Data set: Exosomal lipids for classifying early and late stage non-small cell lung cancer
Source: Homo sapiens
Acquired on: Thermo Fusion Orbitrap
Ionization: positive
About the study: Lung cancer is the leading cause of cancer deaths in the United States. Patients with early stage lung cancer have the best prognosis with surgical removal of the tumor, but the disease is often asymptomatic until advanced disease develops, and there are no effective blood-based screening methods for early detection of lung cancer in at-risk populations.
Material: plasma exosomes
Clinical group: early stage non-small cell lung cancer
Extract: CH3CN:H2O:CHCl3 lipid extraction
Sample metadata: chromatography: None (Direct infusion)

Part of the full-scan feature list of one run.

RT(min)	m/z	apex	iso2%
1.14	764.574	2.4e5	-
1.14	590.392	1.1e5	-
1.23	881.757	1.5e5	-
1.32	793.609	5.8e4	-
1.41	219.174	6.3e6	-
1.41	193.122	3.5e6	6
1.41	195.102	3.5e6	-
1.41	344.228	1.9e6	-
1.41	244.263	1.2e6	-
1.41	371.228	7.3e5	-
1.41	272.295	3.8e5	-
1.41	333.204	3.4e5	-
1.41	529.462	2.9e5	-
1.41	251.201	2.6e5	-
1.41	331.224	2.0e5	-
1.41	205.159	1.9e5	-
1.41	207.174	1.6e5	-
1.41	275.162	1.5e5	-
1.41	459.280	1.3e5	-
1.41	203.143	1.3e5	-
1.41	474.291	1.2e5	-
1.41	578.514	1.1e5	-
1.41	430.265	1.1e5	-
1.41	518.317	1.1e5	-
1.41	267.159	1.0e5	-
1.41	562.343	9.2e4	-
1.41	422.882	7.9e4	-
1.41	217.083	7.9e4	-
1.41	317.209	7.5e4	-
1.41	265.216	6.4e4	-
1.41	583.470	5.8e4	-
1.41	300.290	5.3e4	-
1.50	432.280	4.7e6	-
1.50	476.307	4.1e6	-
1.50	388.254	3.7e6	-
1.50	520.333	2.8e6	-
1.50	235.169	2.3e6	-
1.50	221.154	1.9e6	-
1.50	279.232	1.5e6	-
1.50	564.359	1.5e6	-
1.50	560.328	9.3e5	-
1.50	249.185	8.7e5	-
1.50	516.302	8.1e5	-
1.50	604.354	7.5e5	-
1.50	300.202	7.3e5	-
1.50	472.275	6.4e5	-
1.50	327.201	6.3e5	-
1.50	209.117	5.5e5	-
1.50	608.385	5.4e5	-
1.50	255.159	5.0e5	-
1.50	277.216	4.6e5	-
1.50	217.159	4.3e5	-
1.50	648.380	4.2e5	-
1.50	179.107	3.9e5	-
1.50	283.190	3.8e5	-
1.50	428.249	3.6e5	-
1.50	692.480	3.3e5	-
1.50	415.254	3.2e5	-
1.50	223.133	3.2e5	-
1.50	239.149	3.1e5	-
1.50	652.412	2.5e5	-
1.50	236.177	2.4e5	-
1.50	692.406	2.3e5	-
1.50	256.175	2.3e5	-
1.50	253.180	2.3e5	-
1.50	239.128	2.2e5	-
1.50	225.112	2.2e5	-
1.50	281.211	2.1e5	-
1.50	220.182	2.1e5	-
1.50	251.164	2.0e5	-
1.50	265.180	1.9e5	-
1.50	271.154	1.9e5	-
1.50	216.923	1.9e5	-
1.50	299.185	1.8e5	-
1.50	191.107	1.8e5	-
1.50	267.195	1.8e5	-
1.50	269.138	1.7e5	-
1.50	608.473	1.6e5	-
1.50	173.449	1.6e5	-
1.50	283.175	1.5e5	-
1.50	285.170	1.5e5	-
1.50	180.138	1.4e5	-
1.50	237.148	1.4e5	-
1.50	241.143	1.4e5	-
1.50	311.222	1.4e5	-
1.50	233.154	1.4e5	-
1.50	736.543	1.3e5	-
1.50	744.511	1.3e5	-
1.50	313.201	1.3e5	-
1.50	328.248	1.3e5	-
1.50	247.169	1.2e5	-
1.50	694.496	1.2e5	-
1.50	788.537	1.2e5	-
1.50	295.190	1.1e5	-
1.50	546.831	1.1e5	-
1.50	309.206	1.1e5	-
1.50	237.185	1.1e5	-
1.50	225.148	1.1e5	-
1.50	263.164	1.0e5	-
1.50	736.433	1.0e5	-
1.50	269.175	1.0e5	-
1.50	386.238	9.9e4	-
1.50	369.384	9.7e4	-
1.50	189.164	9.5e4	-
1.50	253.143	9.3e4	-
1.50	281.175	8.6e4	-
1.50	223.169	8.0e4	-
1.50	197.117	7.9e4	-
1.50	473.399	7.4e4	-
1.50	204.089	7.4e4	-
1.50	411.431	7.3e4	-
1.50	227.128	7.1e4	-
1.77	215.073	1.7e3	-
1.87	202.075	1.3e3	-
1.87	205.092	9.5e2	-
1.87	206.109	6.3e2	-
1.87	218.073	3.9e2	-
1.87	201.065	3.2e2	-
1.97	214.065	9.8e2	-
2.35	202.078	2.7e6	-
2.35	647.459	1.3e6	10
2.35	685.415	9.0e4	-
2.35	697.658	9.0e4	-
2.35	904.831	6.7e4	-
2.35	601.896	4.9e4	-
2.35	811.561	4.5e4	-
2.35	422.882	3.9e4	-
2.44	902.817	1.6e5	-
2.44	881.757	1.5e5	-
2.44	669.441	9.0e4	-
2.44	352.898	6.7e4	-
2.44	828.810	5.1e4	-
2.44	796.739	4.7e4	-
2.53	635.421	6.8e4	-
2.53	678.955	6.3e4	-
2.53	1008.909	5.1e4	-
2.53	856.745	5.0e4	-
2.53	612.915	4.6e4	-
2.53	551.381	3.7e4	-
2.53	901.726	3.6e4	-
2.62	502.339	6.2e4	-
2.62	204.089	4.9e4	-
2.62	694.832	4.7e4	-
2.62	663.855	4.4e4	-
2.62	843.583	4.1e4	-
2.62	835.604	4.1e4	-
2.71	491.830	6.0e4	-
2.71	503.377	5.1e4	-
2.71	634.929	5.0e4	-
2.71	701.410	4.3e4	-
2.71	786.592	4.3e4	-
2.71	785.653	3.9e4	-
2.71	719.854	3.5e4	-
2.80	300.202	2.7e5	-
2.80	547.035	8.5e4	-
2.80	480.573	8.1e4	-
2.80	502.837	5.9e4	-
2.80	722.981	5.6e4	-
2.80	766.503	5.6e4	-
2.80	415.212	5.1e4	-
2.80	599.380	4.9e4	-
2.89	620.746	6.2e4	-
2.89	537.169	5.5e4	-
2.89	874.776	5.2e4	-
2.89	858.619	4.9e4	-
2.89	328.357	3.9e4	-
2.98	549.507	7.4e4	-
2.98	332.316	5.1e4	-
2.98	523.001	4.8e4	-
2.98	855.060	4.6e4	-
2.98	520.340	4.5e4	-
3.07	902.817	1.6e5	-
3.07	799.830	4.5e4	-
3.07	508.326	3.8e4	-
3.16	492.884	4.9e4	-
3.25	546.374	5.7e4	-
3.34	902.817	1.7e5	-
3.34	612.652	6.4e4	-
3.34	872.832	5.5e4	-
3.34	751.821	5.5e4	-
3.34	606.546	5.5e4	-
3.34	835.604	5.1e4	-
3.34	252.159	4.8e4	-
3.34	785.653	4.4e4	-
3.43	786.601	1.0e6	-
3.43	635.421	7.0e4	-
3.43	696.438	5.9e4	-
3.43	924.802	5.2e4	-
3.43	1000.788	5.2e4	-
3.43	520.421	4.7e4	-
3.43	670.641	4.7e4	-
3.43	250.178	4.6e4	-
3.43	682.640	4.4e4	-
3.43	827.710	4.3e4	-
3.52	874.786	7.6e5	-
3.52	590.392	2.4e5	-
3.52	722.479	9.5e4	-
3.52	700.968	6.8e4	-
3.52	877.073	6.5e4	-
3.52	673.581	6.5e4	-
